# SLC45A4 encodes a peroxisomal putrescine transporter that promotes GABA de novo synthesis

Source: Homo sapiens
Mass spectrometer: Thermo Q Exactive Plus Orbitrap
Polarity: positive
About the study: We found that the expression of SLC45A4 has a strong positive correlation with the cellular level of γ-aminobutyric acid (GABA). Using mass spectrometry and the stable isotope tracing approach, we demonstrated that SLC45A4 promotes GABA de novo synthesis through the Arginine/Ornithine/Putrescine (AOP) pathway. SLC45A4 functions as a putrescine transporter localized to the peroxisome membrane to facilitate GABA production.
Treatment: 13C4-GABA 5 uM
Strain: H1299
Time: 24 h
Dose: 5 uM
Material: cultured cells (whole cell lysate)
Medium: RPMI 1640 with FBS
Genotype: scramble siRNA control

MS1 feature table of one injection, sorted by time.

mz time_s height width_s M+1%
366.040 671 1.1e5 10 -
479.981 671 4.3e4 8 -
577.959 671 3.5e4 10 -
464.018 671 1.3e5 10 -
583.976 672 3.2e4 10 -
149.128 675 5.6e4 126 -
398.830 681 3.6e4 73 -
286.248 681 3.3e4 169 -
401.206 682 1.0e5 169 -
335.180 683 4.7e4 149 -
338.892 684 1.3e5 82 -
340.883 685 3.5e4 78 -
382.865 685 8.6e4 68 -
197.193 685 8.3e4 37 -
151.168 688 7.3e4 24 -
278.880 688 4.5e4 69 -
337.104 689 3.4e4 168 -
179.155 689 2.5e5 38 -
404.025 689 5.6e4 19 -
135.140 690 5.1e4 22 -
132.140 691 4.6e4 22 -
181.167 691 6.4e4 37 -
181.159 691 3.4e4 41 -
352.305 691 3.2e4 394 -
586.975 692 3.2e4 22 -
567.930 693 3.4e4 21 -
420.278 693 8.1e4 151 -
117.114 693 3.8e4 120 -
525.029 693 3.5e4 20 -
134.156 693 3.4e4 24 -
551.967 695 6.6e4 18 -
529.985 695 2.2e5 19 12
444.379 695 1.2e5 165 -
337.898 696 3.7e4 21 -
164.056 700 3.3e4 83 -
180.109 701 4.4e4 98 -
373.175 706 3.9e4 160 -
357.052 709 3.7e4 36 -
207.058 710 3.3e4 30 -
313.088 711 1.1e5 33 -
128.174 711 6.7e4 34 -
282.041 711 5.6e4 34 -
192.123 711 2.0e5 31 -
237.093 711 6.5e4 38 -
444.031 711 5.5e4 30 -
195.134 711 4.5e4 29 -
304.031 712 1.3e5 32 -
137.065 712 5.1e4 129 -
271.107 712 3.9e4 18 -
111.148 712 3.0e5 35 -
335.070 712 1.1e5 34 -
347.995 712 4.7e4 36 -
376.195 712 4.0e4 20 -
373.100 713 4.3e4 38 -
297.114 713 4.1e4 32 -
242.126 715 4.4e4 23 -
202.143 715 4.3e4 23 -
411.056 715 3.5e4 32 -
291.097 716 4.7e4 32 -
326.013 716 1.3e5 36 -
119.118 716 8.0e4 35 -
364.044 716 5.2e4 33 -
262.050 716 4.7e4 20 -
186.077 717 5.2e4 28 -
401.999 717 4.0e4 29 -
228.037 718 8.3e4 37 -
176.116 718 7.6e4 23 -
127.098 719 1.6e5 39 -
197.100 721 5.1e4 39 -
288.058 721 4.2e4 38 -
129.113 722 7.6e4 40 -
127.143 723 1.3e5 41 -
112.087 723 1.0e5 55 -
118.086 724 2.8e5 509 -
402.210 728 3.2e4 166 -
178.122 733 3.6e4 245 -
502.001 734 1.2e5 30 -
484.975 735 4.8e4 24 -
102.034 738 3.3e4 224 -
506.957 739 5.0e4 26 -
173.078 746 3.9e4 111 -
133.097 749 1.7e5 44 -
121.124 749 1.3e5 36 -
138.128 749 1.2e5 36 -
121.102 749 4.5e4 36 -
337.104 750 3.3e4 75 -
140.138 756 6.5e4 35 -
76.103 756 4.5e4 40 -
91.114 761 4.3e4 35 -
613.158 764 4.4e4 12 -
84.081 764 4.2e4 44 -
156.166 764 4.0e4 15 -
147.113 765 1.3e5 32 -
138.136 765 7.2e4 17 -
130.086 766 6.2e4 716 -
239.665 767 3.4e4 77 -
110.142 768 5.9e4 22 -
284.959 768 4.1e4 202 -
92.131 769 1.0e5 21 -
281.942 769 4.1e4 247 -
